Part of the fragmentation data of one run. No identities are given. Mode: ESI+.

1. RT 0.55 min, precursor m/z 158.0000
mass: 78.997 97.008 98.975 106.992 116.986 125.003 134.996
RA: 10.9 43.8 3.9 49.4 4.3 100.0 3.4

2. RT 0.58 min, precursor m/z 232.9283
mass: 84.960 96.922 145.101 158.928 176.939 187.111 204.934 209.958 215.109 232.929
RA: 24.2 100.0 6.7 7.0 16.0 8.4 9.7 5.7 6.1 27.2

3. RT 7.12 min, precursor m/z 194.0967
mass: 107.049 135.044 194.097
RA: 2.5 31.0 100.0

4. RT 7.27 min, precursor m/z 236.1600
mass: 117.055 159.065 236.163
RA: 4.0 100.0 56.1

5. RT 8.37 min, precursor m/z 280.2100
mass: 201.047 202.050 219.058 220.061
RA: 7.2 14.8 49.7 100.0

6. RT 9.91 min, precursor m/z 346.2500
mass: 81.070 95.086 211.205 328.300 346.254
RA: 0.6 0.7 0.6 1.6 100.0

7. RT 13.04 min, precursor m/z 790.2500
mass: 91.057 167.056 225.043 237.080 285.010 299.062 355.071 359.029 371.102 429.090
RA: 76.1 30.9 23.6 100.0 63.3 95.7 90.3 75.4 20.4 25.8

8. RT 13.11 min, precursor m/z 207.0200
mass: 115.964 116.972 133.975 156.991 165.991 184.002
RA: 100.0 7.1 31.2 7.7 7.5 10.7

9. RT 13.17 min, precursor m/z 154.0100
mass: 84.960 89.002 90.001 99.006 101.011 112.967 113.017 113.964 119.958 130.978
RA: 63.8 45.3 100.0 36.9 60.8 90.1 28.4 25.3 19.3 33.8

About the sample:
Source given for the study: environmental samples
MS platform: Q Exactive
Setting: coral reef, Moorea
Material: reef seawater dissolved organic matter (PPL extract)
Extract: solid-phase extraction (PPL)
Dataset: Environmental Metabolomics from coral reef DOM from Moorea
